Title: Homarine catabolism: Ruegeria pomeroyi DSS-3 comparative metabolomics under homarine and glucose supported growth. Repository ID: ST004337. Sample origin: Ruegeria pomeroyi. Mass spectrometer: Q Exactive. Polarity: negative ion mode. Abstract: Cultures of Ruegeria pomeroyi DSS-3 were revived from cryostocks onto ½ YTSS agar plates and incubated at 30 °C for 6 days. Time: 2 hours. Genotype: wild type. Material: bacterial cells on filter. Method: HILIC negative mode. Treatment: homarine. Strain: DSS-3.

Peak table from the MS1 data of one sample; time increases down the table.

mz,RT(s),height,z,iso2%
143.0704,1359,3.8e4,-,-
256.8904,1361,3.8e4,-,-
80.0105,1362,5.1e4,-,-
61.0368,1362,4.6e4,-,-
157.0113,1362,4.1e4,-,-
116.9585,1362,3.2e4,-,-
168.0771,1363,5.1e4,-,-
107.0369,1363,4.5e4,-,-
99.0075,1363,3.6e4,-,-
61.0258,1364,6.9e4,-,-
284.2678,1364,4.2e4,-,-
117.0910,1364,3.6e4,-,-
84.9894,1365,7.2e4,-,-
246.0996,1366,4.1e4,-,-
157.9084,1366,3.5e4,-,-
108.0191,1367,2.9e5,-,-
255.1000,1367,3.3e4,-,-
229.0842,1368,6.0e4,-,-
139.0614,1368,4.8e4,-,-
143.0352,1368,3.5e4,-,-
199.1698,1369,4.4e4,-,-
250.9475,1369,4.3e4,-,-
240.0889,1369,4.1e4,-,-
226.0731,1371,5.0e4,-,-
158.9078,1371,3.5e4,-,-
95.0602,1372,5.3e4,-,-
181.0724,1372,4.5e4,-,-
196.0722,1372,4.4e4,-,-
148.0619,1372,4.0e4,-,-
406.9029,1372,4.0e4,-,-
61.0137,1373,6.6e4,-,-
119.0352,1374,4.7e4,-,-
213.0874,1374,3.5e4,-,-
121.0589,1374,6.3e4,-,-
170.0464,1374,3.9e4,-,-
213.0891,1374,3.7e4,-,-
144.9745,1375,6.8e4,-,-
94.0286,1376,1.6e5,-,-
210.0781,1376,7.5e4,-,-
93.0446,1376,5.5e4,-,-
133.9840,1376,5.3e4,-,-
229.0841,1376,4.2e4,-,-
153.0409,1376,4.1e4,-,-
82.0479,1376,4.0e4,-,-
61.0162,1377,1.0e5,-,-
196.0623,1377,6.5e4,-,-
128.0091,1377,5.0e4,-,-
153.0660,1377,5.0e4,-,-
164.0651,1378,6.1e4,-,-
218.1043,1378,4.2e4,-,-
93.0194,1378,3.6e4,-,-
149.9616,1378,3.3e4,-,-
94.9630,1379,3.9e4,-,-
96.9836,1379,3.6e4,-,-
163.0698,1380,4.0e4,-,-
122.0713,1380,3.4e4,-,-
135.0302,1381,1.5e5,-,-
176.0651,1381,4.1e4,-,-
233.0677,1383,4.1e4,-,-
80.0111,1384,4.0e4,-,-
250.9477,1385,5.8e4,-,-
150.0299,1386,2.1e5,-,-
190.9743,1387,7.2e4,-,-
116.0243,1388,1.5e5,-,-
61.0034,1388,9.4e4,-,-
188.9538,1388,9.4e4,-,-
175.0253,1388,4.5e4,-,-
119.0478,1388,3.8e4,-,-
61.0165,1388,1.6e5,-,-
131.0436,1388,4.1e4,-,-
228.0698,1388,3.7e4,-,-
188.0937,1388,3.5e4,-,-
132.9833,1389,2.0e5,-,-
214.9333,1389,6.3e4,-,-
222.9296,1389,5.7e4,-,-
237.1243,1389,4.0e4,-,-
280.9054,1390,8.4e4,-,-
118.0079,1390,6.8e4,-,-
328.9252,1390,6.7e4,-,-
129.0546,1390,5.4e4,-,-
147.0554,1391,8.1e4,-,-
238.9485,1391,7.1e4,-,-
134.9598,1391,5.7e4,-,-
148.0618,1391,5.5e4,-,-
126.0662,1391,5.0e4,-,-
93.0275,1391,5.0e4,-,-
140.0344,1391,4.7e4,-,-
153.0409,1391,4.3e4,-,-
80.0242,1391,4.2e4,-,-
165.0661,1391,4.1e4,-,-
100.0028,1392,1.6e5,-,-
61.0087,1392,5.7e4,-,-
235.0835,1392,4.3e4,-,-
151.0504,1393,1.8e5,-,-
172.9761,1393,9.8e4,-,-
272.9244,1393,6.6e4,-,-
234.0994,1393,5.7e4,-,-
242.1046,1393,4.6e4,-,-
215.0683,1394,3.9e4,-,-
236.0785,1394,3.7e4,-,-
98.9478,1394,3.7e4,-,-
164.0570,1395,6.5e4,-,-
215.0571,1395,5.3e4,-,-
149.0824,1395,4.6e4,-,-
188.0459,1395,4.4e4,-,-
76.9901,1396,1.7e5,-,-
101.0232,1396,1.6e5,-,-
129.0295,1397,1.7e5,-,-
176.0821,1397,6.3e4,-,-
195.0881,1397,5.5e4,-,-
161.0348,1397,5.4e4,-,-
88.0028,1398,2.6e5,-,-
186.0778,1398,1.9e5,-,-
158.9078,1398,4.9e4,-,-
179.0455,1398,3.6e4,-,-
140.9646,1399,1.5e5,-,-
173.9769,1399,3.9e4,-,-
103.0388,1401,6.2e4,-,-
250.9476,1401,4.6e4,-,-
115.0025,1401,3.4e4,-,-
61.0254,1402,5.3e4,-,-
231.0885,1403,5.3e4,-,-
164.9386,1403,5.1e4,-,-
242.1045,1403,3.6e4,-,-
137.0711,1404,4.9e4,-,-
109.0225,1404,4.3e4,-,-
116.9274,1404,1.5e5,-,-
134.9808,1404,7.2e4,-,-
184.0720,1404,5.7e4,-,-
233.0678,1404,5.0e4,-,-
197.0675,1404,4.5e4,-,-
138.0380,1405,5.6e4,-,-
82.0479,1405,5.4e4,-,-
216.0525,1405,4.7e4,-,-
204.0773,1405,4.4e4,-,-
225.0892,1405,3.8e4,-,-
124.0029,1406,4.3e4,-,-
185.0825,1407,9.1e4,-,-
206.9519,1407,7.8e4,-,-
151.0252,1407,6.7e4,-,-
84.0206,1407,4.6e4,-,-
259.0949,1407,4.5e4,-,-
78.9578,1409,8.4e4,-,-
123.0665,1409,5.0e4,-,-
146.0460,1410,5.8e4,-,-
108.0082,1410,4.6e4,-,-
124.0141,1411,1.4e5,-,-
147.0554,1411,1.2e5,-,-
203.0933,1411,1.1e5,-,-
112.0222,1411,4.3e4,-,-
255.0999,1412,9.0e4,-,-
171.1382,1412,6.7e4,-,-
222.9147,1413,5.5e4,-,-
115.0033,1414,7.1e4,-,-
170.0462,1414,6.9e4,-,-
185.0563,1414,6.6e4,-,-
77.0133,1414,6.6e4,-,-
114.0378,1414,6.2e4,-,-
166.0536,1414,5.7e4,-,-
406.9029,1414,5.0e4,-,-
72.0079,1415,3.0e5,-,-
128.0342,1415,2.3e5,-,-
112.0028,1415,2.0e5,-,-
61.0360,1415,1.4e5,-,-
195.0882,1415,9.3e4,-,-
272.9244,1415,6.2e4,-,-
199.0731,1415,6.1e4,-,-
183.0517,1415,5.7e4,-,-
123.9241,1415,4.8e4,-,-
146.0714,1416,2.2e5,-,-
161.0824,1416,1.1e5,-,-
163.0698,1416,8.5e4,-,-
229.0841,1416,8.5e4,-,-
157.0610,1416,7.6e4,-,-
188.0653,1416,7.1e4,-,-
196.0622,1416,7.1e4,-,-
137.0710,1416,6.6e4,-,-
256.0839,1416,5.7e4,-,-
175.0254,1416,5.1e4,-,-
123.8786,1416,4.7e4,-,-
169.0511,1417,8.3e4,-,-
87.0269,1417,7.2e4,-,-
152.0820,1417,6.5e4,-,-
192.0883,1417,5.6e4,-,-
160.9092,1417,5.1e4,-,-
68.0242,1418,9.6e4,-,-
242.1046,1418,6.4e4,-,-
225.0626,1418,6.2e4,-,-
89.0132,1418,2.1e5,-,-
184.0622,1418,1.2e5,-,-
200.0937,1418,9.5e4,-,-
84.0442,1418,8.6e4,-,-
61.0262,1418,8.1e4,-,-
148.0143,1418,7.4e4,-,-
63.9994,1419,1.0e5,-,-
141.0004,1419,8.8e4,-,-
151.0697,1419,8.1e4,-,-
216.0523,1419,6.8e4,-,-
114.0298,1419,6.2e4,-,-
211.0622,1419,5.7e4,-,-
100.0392,1420,2.6e5,-,-
240.0891,1420,1.1e5,-,-
155.0354,1420,1.0e5,-,-
230.1044,1420,9.8e4,-,-
183.0669,1420,8.9e4,-,-
107.0368,1420,8.8e4,-,-
158.0715,1420,7.8e4,-,-
262.0945,1420,7.5e4,-,-
161.0348,1420,7.4e4,-,-
259.0949,1420,6.4e4,-,-
234.0994,1422,7.1e4,-,-
106.0160,1423,9.0e4,-,-
82.9597,1423,7.0e4,-,-
61.0368,1423,6.4e4,-,-
251.0786,1423,6.0e4,-,-
190.0807,1423,5.6e4,-,-
185.0825,1424,9.1e4,-,-
210.0781,1424,8.6e4,-,-
119.0433,1424,8.0e4,-,-
61.0157,1425,1.1e5,-,-
186.0513,1425,9.8e4,-,-
178.0250,1426,9.6e4,-,-
250.0943,1426,8.1e4,-,-
130.0499,1426,7.0e4,-,-
161.0542,1426,5.9e4,-,-
192.0602,1426,4.9e4,-,-
188.0653,1427,6.9e4,-,-
120.9712,1428,1.4e5,-,-
146.0543,1428,1.2e5,-,-
210.0516,1428,1.1e5,-,-
80.0242,1428,1.1e5,-,-
143.0353,1428,1.0e5,-,-
185.0562,1428,1.0e5,-,-
245.0792,1428,9.5e4,-,-
175.0254,1428,8.2e4,-,-
137.0710,1428,6.8e4,-,-
152.0820,1428,6.8e4,-,-
179.0647,1428,6.1e4,-,-
159.0403,1429,1.2e5,-,-
176.0651,1429,1.0e5,-,-
199.0729,1429,8.6e4,-,-
183.0517,1429,8.0e4,-,-
200.0937,1429,6.7e4,-,-
148.0143,1430,8.6e4,-,-
108.0079,1430,8.4e4,-,-
247.0836,1430,8.2e4,-,-
186.0667,1430,6.0e4,-,-
118.0134,1430,4.9e4,-,-
172.9696,1430,1.1e5,-,-
120.0319,1430,8.5e4,-,-
215.0682,1430,6.2e4,-,-
98.0428,1433,8.0e4,-,-
283.2643,1433,8.0e4,-,-
70.0287,1433,7.4e4,-,-
100.9844,1434,2.0e5,-,-
165.0661,1434,1.2e5,-,-
226.0731,1434,8.9e4,-,-
81.0082,1434,7.8e4,-,-
142.0499,1434,7.7e4,-,-
241.0842,1434,7.3e4,-,-
211.0831,1434,6.8e4,-,-
249.0992,1434,5.4e4,-,-
121.0283,1435,1.4e5,-,-
174.0777,1435,1.1e5,-,-
156.0294,1435,8.6e4,-,-
157.0114,1435,7.3e4,-,-
141.0005,1435,7.3e4,-,-
255.0999,1435,5.7e4,-,-
167.0648,1436,9.6e4,-,-
169.0512,1436,8.2e4,-,-
242.0684,1436,7.1e4,-,-
229.0729,1437,1.0e5,-,-
156.0559,1437,8.8e4,-,-
128.0536,1437,5.7e4,-,-
61.0089,1438,9.7e4,-,-
306.0846,1439,6.3e4,-,-
106.0160,1440,1.6e5,-,-
103.0389,1440,8.1e4,-,-
226.8058,1441,1.1e5,-,-
145.0398,1441,1.0e5,-,-
234.0994,1441,1.0e5,-,-
201.0414,1441,9.3e4,-,-
172.9761,1441,8.0e4,-,-
83.9929,1441,7.2e4,-,-
117.0294,1442,1.3e5,-,-
151.0334,1442,1.2e5,-,-
251.0785,1442,9.3e4,-,-
61.0259,1442,6.3e4,-,-
79.0289,1443,2.8e5,-,-
126.0379,1443,2.0e5,-,-
236.0788,1443,1.0e5,-,-
122.0713,1443,8.9e4,-,-
82.9597,1443,8.8e4,-,-
274.0948,1443,8.7e4,-,-
142.0329,1443,7.2e4,-,-
253.0944,1443,7.1e4,-,-
106.0156,1445,1.3e5,-,-
124.9982,1445,1.2e5,-,-
120.0318,1445,7.6e4,-,-
123.9230,1445,6.2e4,-,-
123.0077,1445,4.9e4,-,-
113.0232,1445,1.2e5,-,-
121.0281,1445,1.0e5,-,-
181.0360,1445,9.0e4,-,-
70.0286,1445,7.8e4,-,-
100.0222,1446,1.1e5,-,-
64.0054,1446,9.0e4,-,-
260.0790,1446,8.3e4,-,-
255.1000,1446,6.5e4,-,-
198.0780,1447,1.4e5,-,-
90.0184,1447,1.4e5,-,-
152.0821,1447,9.5e4,-,-
141.0490,1447,9.2e4,-,-
98.0428,1447,8.9e4,-,-
246.0634,1447,8.4e4,-,-
108.0321,1447,7.1e4,-,-
136.0394,1447,6.9e4,-,-
122.0429,1448,1.6e5,-,-
161.0348,1448,1.1e5,-,-
231.0885,1448,1.1e5,-,-
230.1044,1448,9.5e4,-,-
205.0364,1448,8.5e4,-,-
134.9598,1448,7.3e4,-,-
131.0240,1448,7.1e4,-,-
124.0586,1448,6.8e4,-,-
287.0900,1448,6.0e4,-,-
214.0796,1449,1.3e5,-,-
234.0630,1449,1.0e5,-,-
157.0115,1449,8.1e4,-,-
283.0685,1449,8.0e4,-,-
75.0188,1450,9.3e4,-,-
235.0470,1450,7.3e4,-,-
115.0389,1451,2.2e5,-,-
106.0159,1451,1.4e5,-,-
115.0501,1452,2.8e5,-,-
131.0088,1452,6.9e4,-,-
138.0187,1453,2.1e5,-,-
151.0333,1453,7.3e4,-,-
66.0337,1455,7.6e4,-,-
121.0282,1456,1.7e5,-,-
174.0412,1456,1.3e5,-,-
101.9821,1456,7.8e4,-,-
172.9761,1457,6.8e4,-,-
115.9978,1457,6.3e4,-,-
150.0493,1457,6.2e4,-,-
102.9875,1458,1.0e5,-,-
61.0168,1458,9.0e4,-,-
111.0076,1458,6.4e4,-,-
266.0895,1458,5.9e4,-,-
70.0286,1459,8.6e4,-,-
229.0729,1459,7.8e4,-,-
290.0894,1459,7.5e4,-,-
136.9982,1459,7.3e4,-,-
211.0832,1460,1.0e5,-,-
250.0946,1460,1.0e5,-,-
68.9970,1460,9.2e4,-,-
278.0894,1460,8.7e4,-,-
242.0682,1460,7.4e4,-,-
135.0428,1460,7.0e4,-,-
226.8053,1460,6.9e4,-,-
197.0564,1461,8.6e4,-,-
274.0948,1461,8.5e4,-,-
204.0774,1461,7.3e4,-,-
61.0089,1462,8.1e4,-,-
259.0951,1462,8.1e4,-,-
137.0710,1462,7.3e4,-,-
156.9075,1462,7.1e4,-,-
158.0562,1462,6.8e4,-,-
187.0354,1462,6.4e4,-,-
227.0783,1462,6.2e4,-,-
127.9979,1463,1.0e5,-,-
155.0565,1463,8.8e4,-,-
131.0088,1463,7.6e4,-,-
279.0736,1463,7.0e4,-,-
119.0477,1464,8.8e4,-,-
143.0088,1464,8.0e4,-,-
140.0537,1465,7.7e4,-,-
82.0479,1465,7.5e4,-,-
192.0603,1465,6.8e4,-,-
94.0115,1465,4.9e4,-,-
91.0209,1465,1.7e5,-,-
151.0696,1465,5.9e4,-,-
164.0569,1467,9.7e4,-,-
179.0647,1467,7.4e4,-,-
180.9574,1467,6.4e4,-,-
241.0841,1468,8.1e4,-,-
172.9696,1468,7.2e4,-,-
213.0624,1468,5.9e4,-,-
121.0282,1468,1.4e5,-,-
141.0489,1468,8.3e4,-,-
161.0544,1468,6.0e4,-,-
202.0617,1469,6.6e4,-,-
119.0604,1470,9.3e4,-,-
171.1382,1470,6.8e4,-,-
229.0842,1470,5.7e4,-,-
80.0129,1471,1.7e5,-,-
181.0361,1471,9.9e4,-,-
166.0535,1471,8.0e4,-,-
123.9210,1471,6.4e4,-,-
175.0353,1471,5.6e4,-,-
